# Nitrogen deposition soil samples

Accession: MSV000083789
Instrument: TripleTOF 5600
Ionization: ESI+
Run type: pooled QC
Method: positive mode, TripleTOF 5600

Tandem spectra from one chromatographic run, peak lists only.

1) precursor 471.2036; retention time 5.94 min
high [>33%]: [161.0593 339.0839 395.1501]
mid [8-33%]: [131.0490 163.0364 191.0321 219.1058 397.1323 415.1332]
low [<8%]: [151.0378 179.0367 219.0919 247.0942 435.3147]

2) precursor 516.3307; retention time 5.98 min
high [>33%]: [102.1277 382.0748 453.1664]
mid [8-33%]: [102.0898 119.0841 124.9932 185.0127 229.0524 247.0568 319.0852 333.1140]
low [<8%]: [125.0021 141.0591 470.1286]

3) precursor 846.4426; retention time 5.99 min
high [>33%]: [415.2099]
mid [8-33%]: [119.0857 135.0809 281.1390 432.2367]
low [<8%]: [129.0548 147.0656 295.1169 397.2012 416.2138]

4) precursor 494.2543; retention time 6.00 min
high [>33%]: [80.0509 119.0863]
mid [8-33%]: [135.0812 415.2105]
low [<8%]: [69.0350 91.0546 107.0864 129.0561 133.0649 147.0665 281.1386 494.2506]

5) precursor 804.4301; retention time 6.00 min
high [>33%]: [415.2106]
mid [8-33%]: [119.0856 281.1351 432.2385]
low [<8%]: [80.0509 107.0864 133.0690 135.0809 147.0631 147.0772 295.1193 373.2005 390.2251 397.2267]

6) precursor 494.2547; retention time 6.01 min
high [>33%]: [80.0513 119.0866]
mid [8-33%]: [135.0808 415.2123]
low [<8%]: [91.0550 107.0872 281.1407 295.1187 494.2534]

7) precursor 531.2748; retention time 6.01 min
high [>33%]: [119.0861]
mid [8-33%]: [133.0652 263.1284 531.2773]
low [<8%]: [80.0502 91.0555 111.0433 135.0798 235.1511 243.0985 261.1143 307.1254 397.2000 411.1839]

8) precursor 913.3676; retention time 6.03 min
high [>33%]: [499.1611]
mid [8-33%]: [453.1537 867.3624 913.3677]
low [<8%]: [437.1941 497.5858 500.1738 896.5486]

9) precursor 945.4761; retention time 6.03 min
high [>33%]: [531.2744]
mid [8-33%]: [119.0853 307.1188 397.1996 411.1818 415.2119]
low [<8%]: [133.0651 263.1303 413.2016 453.1567 499.1641 530.3132 531.2090 531.4155]

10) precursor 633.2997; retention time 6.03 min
high [>33%]: [119.0845 158.0511 225.0840 292.1224 426.1965 499.1714]
mid [8-33%]: [135.0778 241.0542 359.1564 359.6607 426.7061]
low [<8%]: [100.1171 229.0531]

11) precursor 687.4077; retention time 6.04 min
high [>33%]: [687.4011]
mid [8-33%]: [185.1633 213.1546 277.1199 415.2108 475.2614 529.3054 669.3818]
low [<8%]: [395.2576 423.2789 525.3114 560.3612 588.3445 659.4028]

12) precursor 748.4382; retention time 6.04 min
high [>33%]: [334.2376 437.1999]
mid [8-33%]: [119.0876 334.2066 415.2105 438.2053 439.1961]
low [<8%]: [120.0795 334.2638 334.2922 418.2190 432.2603 438.1873]

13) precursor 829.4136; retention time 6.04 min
high [>33%]: [119.0864 415.2097 531.2719]
mid [8-33%]: [135.0832 263.1359 281.1294 516.1441 766.4273 829.4053]
low [<8%]: [133.0653 397.1881 414.2007 415.2629 499.1621]

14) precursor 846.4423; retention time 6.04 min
high [>33%]: [415.2105]
mid [8-33%]: [119.0863 135.0809 281.1387 416.2096 432.2377]
low [<8%]: [147.0659 295.1189 397.2033]

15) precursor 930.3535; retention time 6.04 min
high [>33%]: [119.0878 415.2119 516.1570]
mid [8-33%]: [135.0821 281.1411 930.3652]
low [<8%]: [147.0654 233.0475 295.1321 397.1848 415.2499 432.2353 516.1152 840.2975]

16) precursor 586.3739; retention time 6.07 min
high [>33%]: [119.0858 415.2124]
mid [8-33%]: [107.0877 135.0822 281.1443]
low [<8%]: [69.0359 129.0526 172.0896 295.1229 397.2130 586.3813]

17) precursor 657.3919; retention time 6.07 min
high [>33%]: [280.1674 393.2502 639.3862]
mid [8-33%]: [135.0812 181.0992 252.1706 427.2256 492.3125 492.3430 594.3789]
low [<8%]: [119.0853 382.2085 437.1901 611.3948]

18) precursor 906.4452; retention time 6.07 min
high [>33%]: [415.2099 432.2406 492.2484]
mid [8-33%]: [119.0865 492.2215]
low [<8%]: [135.0816 147.0644 281.1342 295.1143 325.1454 416.2246 439.1976 492.1324 870.3893]

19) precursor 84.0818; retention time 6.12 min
high [>33%]: [42.0376]
mid [8-33%]: [41.0426 43.0569]
low [<8%]: [41.9111 57.9373 68.0493]

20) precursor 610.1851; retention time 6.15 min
high [>33%]: [267.0012 355.0695 610.1797 610.1918]
mid [8-33%]: [73.0457 221.0823 281.0510 332.2184 332.2294 332.2419 400.9769 415.0471]
low [<8%]: [299.1505 371.0991]

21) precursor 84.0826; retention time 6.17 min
high [>33%]: [42.0373]
mid [8-33%]: [41.0426 43.0572]
low [<8%]: [53.0059 57.9363 68.0531]

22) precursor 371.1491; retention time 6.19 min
high [>33%]: [73.0478 137.0587 266.9995 281.0505 355.0718]
mid [8-33%]: [107.0499 163.0404 165.0172 179.0347 219.1086 247.0954 250.9636 315.0932 371.1454]

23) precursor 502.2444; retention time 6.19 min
high [>33%]: [161.0583 291.1005 323.1263]
mid [8-33%]: [231.0804 259.0764 260.0904 263.1068 276.0781 351.1229 411.1005 449.2755]
low [<8%]: [137.0572 137.0656 292.1103]

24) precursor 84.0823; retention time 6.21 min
high [>33%]: [42.0369]
mid [8-33%]: [41.0409 43.0560]
low [<8%]: [43.0339 53.0035 57.9359 68.0505]

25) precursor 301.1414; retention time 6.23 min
high [>33%]: [301.1442]
mid [8-33%]: [285.0703]
low [<8%]: [95.0870 133.1055]

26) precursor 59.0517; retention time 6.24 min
high [>33%]: [43.0216]
mid [8-33%]: [42.0145 59.0503]
low [<8%]: [41.0414 44.0277 44.0328 53.0059]

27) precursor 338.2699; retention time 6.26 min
high [>33%]: [120.0901 151.1119 303.2299 320.2612 321.2412]
mid [8-33%]: [67.0543 91.0552 95.0867 107.0892 117.0656 121.1017 147.1156 179.1445 303.2368]

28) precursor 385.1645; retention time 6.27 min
high [>33%]: [137.0593 385.1690]
mid [8-33%]: [107.0498 177.0543 193.0494 205.0542 295.1994 329.1012]
low [<8%]: [77.0392 81.0733 147.0851 149.0223 293.2099 295.2124]

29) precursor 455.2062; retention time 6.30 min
high [>33%]: [205.0858 223.0972 341.1002 369.1389 399.1476]
mid [8-33%]: [133.0648 147.0408 151.0377 151.0739 163.0388 175.0377 177.0548 327.0862 341.1294]

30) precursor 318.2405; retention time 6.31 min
high [>33%]: [318.2371]
mid [8-33%]: [119.0853]
low [<8%]: [79.0537]

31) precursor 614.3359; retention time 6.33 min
high [>33%]: [527.3026 573.3093]
mid [8-33%]: [509.3098]
low [<8%]: [318.2382 336.2390 336.2603 361.1089 511.3098 511.3274 527.3387 545.2942 545.3403 573.2635]

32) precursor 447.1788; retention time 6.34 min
high [>33%]: [411.1432]
mid [8-33%]: [159.1095]

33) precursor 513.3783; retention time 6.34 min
high [>33%]: [355.2664 496.3410 496.3676]
mid [8-33%]: [84.0829 129.1076 142.1623 196.1095 197.1642 365.2650 383.2555 411.1389 468.3447 468.3760 477.3119]

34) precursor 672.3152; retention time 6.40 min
high [>33%]: [69.0342 155.0693 241.1069 259.1107]
mid [8-33%]: [70.0377 117.0738 133.0623 145.0666 159.0737 163.0702 359.2296]

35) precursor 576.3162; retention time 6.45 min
high [>33%]: [291.0984 323.1255 425.1881]
mid [8-33%]: [263.1031]
low [<8%]: [85.0676 137.0616 308.1043 323.0992 576.3198]

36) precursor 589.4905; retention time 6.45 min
high [>33%]: [294.2457]
mid [8-33%]: [259.2145 318.2320 323.1414]
low [<8%]: [135.1165 161.1292]

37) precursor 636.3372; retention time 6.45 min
high [>33%]: [383.1407 485.2190]
mid [8-33%]: [291.0988 352.1245 383.1617 485.2523]
low [<8%]: [245.1070 279.1035 323.1402 323.2620 351.1154 368.1293 384.1258 624.3694]

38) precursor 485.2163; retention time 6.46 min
high [>33%]: [353.0874 368.1173 383.1464]
mid [8-33%]: [69.0368 219.1059 291.0930]
low [<8%]: [99.0464]

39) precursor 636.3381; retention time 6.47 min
high [>33%]: [383.1538 485.2151]
mid [8-33%]: [323.1410 636.3415]
low [<8%]: [109.0999 162.1133 195.1229 229.0819 291.1062 323.2749 368.1309]

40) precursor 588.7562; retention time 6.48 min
high [>33%]: [83.0506 101.0598 227.0916 245.1002 327.1434]
mid [8-33%]: [55.0576 84.0541 97.0282 209.0769 228.0930 309.1311 454.1572 489.2041 571.2418]

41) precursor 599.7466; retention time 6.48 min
high [>33%]: [83.0500 227.0916 327.1440 499.6679]
mid [8-33%]: [97.0282 101.0603 235.0281 309.1325 336.1007 399.1136 411.1284 425.1172 426.1095 593.2218]

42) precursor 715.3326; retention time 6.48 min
high [>33%]: [69.0355 155.0688 241.1044 327.1399 411.1392]
mid [8-33%]: [83.0494 87.0482 139.0129 227.0851 272.0659 517.2246 603.2711 612.2180 706.8221]

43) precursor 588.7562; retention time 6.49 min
high [>33%]: [83.0500 227.0923 245.1016 327.1437]
mid [8-33%]: [55.0561 97.0301 101.0594 127.0394 209.0842 228.0940 309.1293 309.1428 489.1887]
low [<8%]: [109.0305]

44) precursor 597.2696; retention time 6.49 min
high [>33%]: [83.0497 227.0910 245.1010 327.1437 489.1977]
mid [8-33%]: [55.0562 101.0598 127.0384 209.0800 309.1343 328.1477 453.1727 471.1869 571.2420]

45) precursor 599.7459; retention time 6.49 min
high [>33%]: [83.0494 227.0898 327.1431 499.6623]
mid [8-33%]: [101.0593 139.0061 281.0701 309.0641 309.1364 336.0999 365.0962 399.1081 411.1271 426.1163]

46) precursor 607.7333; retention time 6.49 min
high [>33%]: [83.0497 227.0924 327.1423 443.0878]
mid [8-33%]: [97.0267 101.0597 139.0068 224.9913 283.0110 294.2392 309.1259 328.1357 415.0865 599.7170]

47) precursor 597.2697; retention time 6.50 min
high [>33%]: [83.0500 227.0914 245.1028 327.1443 489.1950]
mid [8-33%]: [97.0289 101.0600 127.0387 209.0798 309.1337 571.2363]
low [<8%]: [55.0565 471.1840 507.2078]

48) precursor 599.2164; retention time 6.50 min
high [>33%]: [83.0497 425.1089 599.2182]
mid [8-33%]: [97.0280 139.0064 227.0890 235.0289 281.0666 327.1486 336.0934 399.1108 411.1309 499.1631 499.6683]

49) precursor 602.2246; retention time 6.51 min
high [>33%]: [602.2263]
mid [8-33%]: [199.1816 213.1598 227.1774 277.1577 281.2260 326.2369 376.2229 390.2409 444.2904 489.3020]
low [<8%]: [83.0496 235.1435 249.1608]

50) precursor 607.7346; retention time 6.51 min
high [>33%]: [83.0499 227.0920 327.1424 443.0891 602.2242]
mid [8-33%]: [97.0274 101.0595 283.0116 302.0319 309.1387 383.0761 441.1076 503.1099 602.7181]

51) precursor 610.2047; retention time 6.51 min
high [>33%]: [221.0826 266.9935 355.0729]
mid [8-33%]: [83.0451 109.1002 121.1028 147.0662 261.2218 281.0501 294.2402 316.2246 317.2300 318.2472 400.9849]

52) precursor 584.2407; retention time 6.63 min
high [>33%]: [181.0821 237.1536 584.2447]
mid [8-33%]: [107.0514 131.0482 147.0849 155.1027 163.0753 235.1134 316.2134]
low [<8%]: [107.0851 207.1029]

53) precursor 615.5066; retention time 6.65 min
high [>33%]: [318.2402 320.2561]
mid [8-33%]: [555.3135]
low [<8%]: [86.1043 120.0792 199.1863 279.1695 317.2184 319.2429 569.2881]

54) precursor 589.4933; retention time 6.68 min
high [>33%]: [292.2185 294.2460 320.2549]
mid [8-33%]: [83.0527 95.0841 135.1151 205.0962 227.0921 243.2068 276.1806 296.2484 296.2633 516.3464 536.3160]

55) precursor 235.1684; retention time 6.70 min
high [>33%]: [57.0720 179.1060 235.1651]
mid [8-33%]: [55.0575 73.0305 91.0512 93.0718 107.0535]
low [<8%]: [41.0414 67.0568 81.0715 95.0478 95.0836]

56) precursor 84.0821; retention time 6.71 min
high [>33%]: [42.0375]
mid [8-33%]: [41.0429 43.0578]
low [<8%]: [41.0548 51.9950 53.0050 57.9375 68.0517 80.0524]

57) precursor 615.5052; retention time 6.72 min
high [>33%]: [318.2400]
mid [8-33%]: [318.3040 320.2531]
low [<8%]: [279.2296 290.2768 318.2888 319.2397 615.5004]

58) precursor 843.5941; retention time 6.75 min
high [>33%]: [558.3608]
mid [8-33%]: [445.2798 530.3712]
low [<8%]: [86.0960 120.0779 199.1814 219.1125 233.1676 287.1783 329.2189 332.1900 374.2378 411.3083 586.2385]

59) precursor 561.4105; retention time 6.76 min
high [>33%]: [291.1883]
mid [8-33%]: [293.2011 315.2063 448.3049]
low [<8%]: [86.0983 167.1202 222.1161 291.2148 293.2197 525.3719 544.3630]

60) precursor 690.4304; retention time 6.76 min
high [>33%]: [318.2430 395.1768]
mid [8-33%]: [393.2635 637.4105]
low [<8%]: [334.3011 551.3104]

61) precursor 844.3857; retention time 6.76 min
high [>33%]: [558.3618 559.3707]
mid [8-33%]: [155.0718 241.1045 445.2943 587.2076 689.3096]
low [<8%]: [86.0999 173.0801 259.1167 327.1400 446.2871 531.3571 531.3832]

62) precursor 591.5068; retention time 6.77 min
high [>33%]: [279.2318 296.2566]
mid [8-33%]: [277.2198 294.2448]
low [<8%]: [81.0739 95.0848 153.1342 195.1815 243.2092 251.2374 261.2305 320.2587 321.2570 555.4520]

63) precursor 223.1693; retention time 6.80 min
high [>33%]: [124.0521 223.1685]
mid [8-33%]: [85.0299 137.0599]
low [<8%]: [68.9981 111.0434 113.0549 125.0596 133.0181 138.0705 149.0250 151.0771 191.0028 207.0320]

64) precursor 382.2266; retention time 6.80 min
high [>33%]: [318.2083]
mid [8-33%]: [334.2028 336.2274 364.2294]
low [<8%]: [71.0846 96.9833 109.9948 214.0951 277.1826 314.1821 316.1885 316.2031 364.2133 365.2745]

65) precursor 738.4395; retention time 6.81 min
high [>33%]: [245.2240 280.2571 667.4117 738.4414]
mid [8-33%]: [95.0914 221.1154 271.2128 320.2598 323.0919 333.1684 367.1625 441.1978 441.3402 721.4341]

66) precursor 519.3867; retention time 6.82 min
high [>33%]: [223.1722 297.2707]
mid [8-33%]: [139.0443 147.0423 224.1688 224.1792 280.2267 281.0525]
low [<8%]: [121.1015 279.2286 320.2610]

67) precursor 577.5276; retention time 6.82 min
high [>33%]: [280.2668]
mid [8-33%]: [95.0872 109.1062 223.1763 245.2161 245.2295 263.2330 263.2450 281.2663 307.1802 447.2618 559.3368]
low [<8%]: [151.1169 165.1613]

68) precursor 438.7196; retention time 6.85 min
high [>33%]: [438.7151]
mid [8-33%]: [375.1842 424.7105]
low [<8%]: [145.1027 161.0280 257.1198 401.2073 424.7400]

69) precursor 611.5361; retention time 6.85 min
high [>33%]: [280.2618 316.2216 318.2438]
mid [8-33%]: [135.1150 214.1881 245.2234 263.2380 281.2726 296.2579 438.7119]
low [<8%]: [109.1047 211.1786 297.2653 356.0738]

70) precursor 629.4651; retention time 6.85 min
high [>33%]: [280.2574 316.2288 318.2432 334.2139 334.2389]
mid [8-33%]: [246.2328 264.2369 281.2561 281.2928 282.2637 332.1929 332.2897 333.2108 629.4676]

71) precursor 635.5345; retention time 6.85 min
high [>33%]: [280.2681 321.2444 338.2639]
mid [8-33%]: [245.2260 303.2198 320.2584 337.2528 338.2197]
low [<8%]: [177.1163 179.1767 210.1526 245.2375 280.2337 338.2370]

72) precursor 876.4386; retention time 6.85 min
high [>33%]: [860.4637 876.4293]
mid [8-33%]: [832.4683 860.3987]
low [<8%]: [163.0805 580.3528 581.3434 860.4216]

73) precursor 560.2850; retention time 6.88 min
high [>33%]: [179.0704 279.1233 339.1271]
mid [8-33%]: [85.0660 146.0752 151.0403 161.0598 215.0684 280.2600 339.1465 440.1589 441.1884 459.1977 543.2768]

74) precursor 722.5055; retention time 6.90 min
high [>33%]: [722.5148]
mid [8-33%]: [307.0943 318.2390 339.1204 564.4039 609.4315 694.5294]
low [<8%]: [284.2008 427.2130 439.3251 468.3657 510.3727 623.4377 704.4567]

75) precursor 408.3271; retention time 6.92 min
high [>33%]: [408.3290]
mid [8-33%]: [107.0493 133.0647 147.0859 181.0849 301.2628]
low [<8%]: [69.0721 105.0677 113.1133 119.0516 121.0696 159.0750 174.1053 268.1733]

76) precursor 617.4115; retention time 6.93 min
high [>33%]: [319.2452 320.2566]
mid [8-33%]: [256.2618]
low [<8%]: [139.0748 296.2629 318.2395 318.2622 319.2204]

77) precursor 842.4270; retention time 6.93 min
high [>33%]: [483.1730 585.2554 687.2942 687.3196 705.3367]
mid [8-33%]: [289.0851 307.0980 359.1228 423.1783 425.1951 453.1913 483.1906 547.3180 547.3613]

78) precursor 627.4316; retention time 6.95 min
high [>33%]: [280.2688 281.2680 330.1747 627.4258]
mid [8-33%]: [81.0702 109.0993 295.2282 296.2593 298.2720]
low [<8%]: [93.0690 279.2428 280.2397 330.1986]

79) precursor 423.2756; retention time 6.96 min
high [>33%]: [181.0877 318.2137 367.1224]
mid [8-33%]: [80.0516 98.9642 107.0476 161.1311 199.0788 233.0107 311.0641 405.3103]
low [<8%]: [105.0716 133.0607 261.0358]

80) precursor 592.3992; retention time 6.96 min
high [>33%]: [279.2314 280.2333 296.2579 297.2625]
mid [8-33%]: [127.1113 135.1207 262.2181 279.2496 280.2635]
low [<8%]: [147.1139 149.0207 169.1265 209.1508 278.2441]

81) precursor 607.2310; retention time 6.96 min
high [>33%]: [83.0508 97.0305 177.0608 191.0699 192.0749 209.0751 210.0833 223.1030 293.1363 320.2509]
mid [8-33%]: [161.0656 181.0904 296.2549 411.1333]

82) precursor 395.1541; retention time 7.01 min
high [>33%]: [100.1121 163.0390 177.0523 309.0752 339.0859]
mid [8-33%]: [69.0685 117.1049 121.0662 133.0652 137.0557 163.0731]
low [<8%]: [189.1156]

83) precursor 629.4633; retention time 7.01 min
high [>33%]: [318.2397 319.2404 334.2184]
mid [8-33%]: [280.2636 281.2726]
low [<8%]: [127.1133 280.2785 351.2236]

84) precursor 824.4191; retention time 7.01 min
high [>33%]: [253.0870 285.1115 451.1467 483.1803 585.2465 687.3319]
mid [8-33%]: [137.0648 291.1020 323.1262 425.1811 527.3320 687.3013 687.3164 824.4183]

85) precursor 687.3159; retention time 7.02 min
high [>33%]: [296.2576 301.1450 483.1792 585.2457]
mid [8-33%]: [137.0605 280.2596 297.2605 359.1290 390.1528 392.3129 409.1961 451.1504 468.1510 687.3125]

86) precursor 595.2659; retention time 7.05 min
high [>33%]: [280.2635 296.2605 317.1187 595.2736]
mid [8-33%]: [57.0741 81.0731 95.0912 245.2244 263.2488 279.2326 280.2340 297.2603 297.2765 298.2604]

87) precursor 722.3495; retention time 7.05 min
high [>33%]: [307.0953 339.1261]
mid [8-33%]: [131.0488 131.0566 163.0733 215.0656 263.1385 318.2437 441.1911]
low [<8%]: [666.2231]

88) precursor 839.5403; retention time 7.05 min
high [>33%]: [296.2573]
mid [8-33%]: [95.0870 323.1370 397.1357 425.2137]
low [<8%]: [135.1158 279.2147 279.2300 291.2111 294.2722 313.2828]

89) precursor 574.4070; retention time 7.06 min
high [>33%]: [149.0238 205.0851 279.1581 296.2584]
mid [8-33%]: [161.0599 261.2201 279.2292]
low [<8%]: [57.0755 81.0725 109.1020 123.1213 167.0311 243.2140 279.0963]

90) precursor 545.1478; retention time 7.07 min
high [>33%]: [292.1059 324.1350 545.1443]
mid [8-33%]: [137.0601 161.0595 291.1046 323.1270 394.1822 488.1555 489.1585 528.1477]
low [<8%]: [162.0605 260.0790 426.1967]

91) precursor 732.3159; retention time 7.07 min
high [>33%]: [69.0367 155.0718 241.1096]
mid [8-33%]: [133.0674 173.0832 318.2399 336.2529 413.1769 437.3307 585.2794]
low [<8%]: [296.2621 301.1394 327.1467 591.1972]
